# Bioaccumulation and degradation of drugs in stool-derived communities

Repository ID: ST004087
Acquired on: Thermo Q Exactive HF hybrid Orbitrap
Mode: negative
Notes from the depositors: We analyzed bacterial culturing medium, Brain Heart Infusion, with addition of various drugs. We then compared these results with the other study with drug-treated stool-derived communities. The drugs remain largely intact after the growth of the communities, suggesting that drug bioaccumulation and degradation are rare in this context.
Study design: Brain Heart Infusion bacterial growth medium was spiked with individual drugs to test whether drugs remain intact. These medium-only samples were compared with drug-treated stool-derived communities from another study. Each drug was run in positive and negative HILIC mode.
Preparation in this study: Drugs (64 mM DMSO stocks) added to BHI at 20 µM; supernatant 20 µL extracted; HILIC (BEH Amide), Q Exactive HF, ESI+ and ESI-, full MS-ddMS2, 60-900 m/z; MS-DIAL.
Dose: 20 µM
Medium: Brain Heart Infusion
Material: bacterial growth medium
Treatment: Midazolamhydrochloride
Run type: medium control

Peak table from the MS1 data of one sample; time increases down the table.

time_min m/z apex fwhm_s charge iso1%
1.38 199.108 3.7e5 13 - -
1.38 114.019 3.7e5 9 - -
1.38 356.146 3.3e5 4 - -
1.38 511.183 2.7e5 3 - -
1.38 395.146 1.6e5 8 - -
1.38 290.015 1.6e5 3 - -
1.38 339.002 1.4e5 4 - -
1.39 425.241 1.1e6 10 - -
1.39 453.200 7.8e5 4 1 24
1.39 219.077 7.5e5 10 - -
1.39 113.035 6.2e5 9 - -
1.39 61.987 6.1e5 3 - -
1.39 293.136 6.0e5 5 - -
1.39 475.183 5.7e5 4 1 29
1.39 385.173 4.4e5 3 - -
1.39 387.189 4.0e5 5 - -
1.39 430.147 3.0e5 4 - -
1.39 227.165 2.3e5 11 - -
1.39 273.109 2.2e5 16 - -
1.39 247.076 1.7e5 5 - -
1.39 438.200 1.5e5 8 - -
1.39 409.173 1.5e5 4 - -
1.39 337.004 1.5e5 4 - -
1.40 243.099 1.2e6 8 - -
1.40 135.970 4.0e5 37 - -
1.40 167.001 3.8e5 6 - -
1.40 181.098 3.5e5 5 - -
1.40 325.013 3.2e5 5 - -
1.40 202.018 3.2e5 8 - -
1.40 432.163 2.6e5 8 - -
1.40 165.066 2.6e5 6 - -
1.40 273.070 2.5e5 5 - -
1.40 359.146 2.3e5 8 - -
1.40 162.982 1.5e5 21 - -
1.40 369.036 1.5e5 8 - -
1.40 383.166 1.4e5 5 - -
1.40 406.099 1.4e5 6 - -
1.40 542.226 1.3e5 4 - -
1.40 263.071 1.1e6 17 - -
1.40 262.039 3.7e5 6 - -
1.40 202.072 2.8e5 11 - -
1.40 489.200 2.8e5 5 1 31
1.40 252.948 2.7e5 32 - -
1.40 338.110 2.3e5 7 - -
1.40 287.994 2.0e5 6 - -
1.40 421.173 1.5e5 5 - -
1.41 451.184 1.3e6 4 1 23
1.41 315.119 4.0e5 6 - -
1.41 487.184 3.7e5 4 1 31
1.41 436.184 3.1e5 5 1 26
1.41 247.044 3.1e5 13 - -
1.41 316.151 2.5e5 5 - -
1.41 71.013 2.4e5 9 - -
1.41 226.085 2.3e5 5 - -
1.41 257.078 2.2e5 8 - -
1.41 426.244 2.2e5 11 - -
1.41 384.178 2.1e5 9 - -
1.41 406.162 1.8e5 8 - -
1.41 383.146 1.8e5 7 - -
1.41 157.061 1.8e5 9 - -
1.41 358.199 1.5e5 11 - -
1.41 156.072 1.5e5 6 - -
1.41 427.184 1.5e5 4 - -
1.42 61.987 7.4e5 3 - -
1.42 411.225 6.7e5 10 - -
1.42 382.162 5.5e5 6 - -
1.42 267.109 4.4e5 8 - -
1.42 293.076 2.3e5 5 - -
1.42 158.070 1.7e5 8 - -
1.42 361.125 1.7e5 8 - -
1.42 306.120 1.7e5 8 - -
1.42 314.115 1.1e6 6 - -
1.42 144.923 6.3e5 34 - -
1.42 225.023 3.3e5 5 - -
1.42 189.096 2.1e5 17 - -
1.42 158.050 1.5e5 11 - -
1.44 133.077 1.2e6 4 - -
1.44 100.933 1.1e6 14 - -
1.44 133.044 4.8e5 10 - -
1.44 270.098 3.7e5 5 - -
1.44 332.021 2.6e5 8 - -
1.44 303.083 2.6e5 8 - -
1.44 204.993 1.3e5 11 - -
1.44 133.045 4.9e5 11 - -
1.44 201.088 4.8e5 9 - -
1.44 313.141 4.1e5 5 - -
1.44 96.008 2.5e5 6 - -
1.44 336.130 1.9e5 8 - -
1.44 198.077 1.9e5 12 - -
1.44 182.057 1.8e5 5 - -
1.44 418.162 1.6e5 5 - -
1.44 224.055 1.5e5 6 - -
1.44 295.103 1.3e5 9 - -
1.45 159.046 5.5e5 14 - -
1.45 216.051 3.1e5 8 - -
1.45 388.188 2.8e5 8 1 30
1.45 199.061 2.2e5 18 - -
1.45 246.065 2.2e5 5 - -
1.45 274.130 1.7e5 12 - -
1.45 412.228 1.5e5 9 - -
1.45 313.104 1.4e5 6 - -
1.46 133.079 1.1e6 3 - -
1.46 367.162 3.5e5 5 - -
1.46 290.125 2.5e5 7 - -
1.46 408.145 2.0e5 3 - -
1.46 133.059 1.9e5 6 - -
1.46 301.997 1.5e5 5 - -
1.47 133.022 1.0e6 3 - -
1.47 125.046 8.9e5 7 - -
1.47 217.091 1.4e5 5 - -
1.47 264.074 1.3e5 17 - -
1.47 243.135 3.1e5 38 - -
1.47 215.973 2.6e5 10 - -
1.47 410.160 2.1e5 5 - -
1.47 232.975 2.0e5 11 - -
1.47 298.104 1.9e5 5 - -
1.47 126.066 1.4e5 7 - -
1.47 350.146 1.3e5 8 - -
1.48 133.078 1.0e6 4 - -
1.48 211.091 6.7e5 8 - -
1.48 246.088 4.8e5 6 - -
1.48 222.974 4.6e5 13 - -
1.48 339.123 2.2e5 5 - -
1.48 213.088 2.0e5 11 - -
1.48 311.169 2.0e5 9 - -
1.48 218.026 1.9e5 6 - -
1.48 203.082 1.9e5 8 - -
1.48 201.038 1.3e5 12 - -
1.49 216.087 1.6e6 5 - -
1.49 176.082 3.1e5 8 - -
1.49 325.184 1.4e5 16 - -
1.49 182.996 5.9e5 11 - -
1.49 152.035 3.2e5 4 - -
1.49 369.130 3.1e5 4 - -
1.49 153.066 1.5e5 4 - -
1.49 330.081 1.4e5 3 - -
1.50 196.072 5.6e5 7 - -
1.50 346.115 5.3e5 5 - -
1.50 326.049 5.1e5 5 - -
1.50 248.033 4.7e5 5 1 17
1.50 333.083 2.4e5 8 - -
1.50 398.193 2.2e5 8 - -
1.50 259.094 1.9e5 8 - -
1.50 235.926 1.9e5 39 - -
1.50 183.041 1.7e5 9 - -
1.50 255.098 1.3e5 11 - -
1.51 316.107 4.8e5 8 - -
1.51 258.062 4.3e5 5 - -
1.51 275.095 1.3e5 10 - -
1.52 248.023 4.5e5 6 - -
1.52 310.120 4.0e5 8 1 27
1.52 112.962 2.9e5 14 - -
1.52 300.073 2.4e5 5 - -
1.53 454.183 5.8e5 5 1 22
1.53 256.838 1.7e5 15 - -
1.53 296.042 1.6e5 7 - -
1.53 181.061 1.5e5 10 - -
1.54 277.184 2.0e5 12 - -
1.54 305.216 1.5e5 10 - -
1.54 430.220 1.5e5 7 - -
1.54 133.079 5.8e5 3 - -
1.54 61.987 4.9e5 3 - -
1.54 200.056 3.7e5 5 - -
1.54 179.034 1.8e5 12 - -
1.54 291.200 1.6e5 9 - -
1.54 245.045 1.6e5 10 - -
1.54 362.092 1.6e5 6 - -
1.54 209.066 1.5e5 24 - -
1.55 424.176 7.5e5 6 1 16
1.55 270.066 4.0e5 7 - -
1.55 376.181 2.8e5 10 1 25
1.55 195.050 1.4e5 4 - -
1.56 342.027 1.6e5 4 - -
1.56 214.108 3.3e5 8 - -
1.56 224.104 2.2e5 8 - -
1.56 264.088 1.6e5 6 - -
1.56 230.050 1.4e5 8 - -
1.57 241.047 3.4e5 3 - -
1.57 184.043 2.9e5 6 - -
1.57 133.056 1.8e5 3 - -
1.58 302.092 3.1e5 3 - -
1.58 500.225 2.1e5 8 - -
1.58 431.161 1.8e5 5 - -
1.58 357.079 1.7e5 6 - -
1.58 270.110 1.7e5 8 - -
1.58 232.939 1.7e5 9 - -
1.58 172.061 1.2e6 8 1 8
1.58 189.033 1.0e6 6 1 7
1.58 414.188 3.7e5 7 - -
1.58 470.161 3.0e5 6 1 23
1.58 155.046 1.8e5 5 - -
1.59 119.012 4.3e5 4 - -
1.59 128.071 3.8e5 8 - -
1.59 261.079 2.6e5 5 - -
1.60 215.103 7.6e5 8 1 20
1.60 236.056 7.1e5 6 1 10
1.60 321.109 4.1e5 6 - -
1.60 133.047 3.7e5 3 - -
1.60 249.044 3.1e5 6 - -
1.60 159.007 2.4e5 24 - -
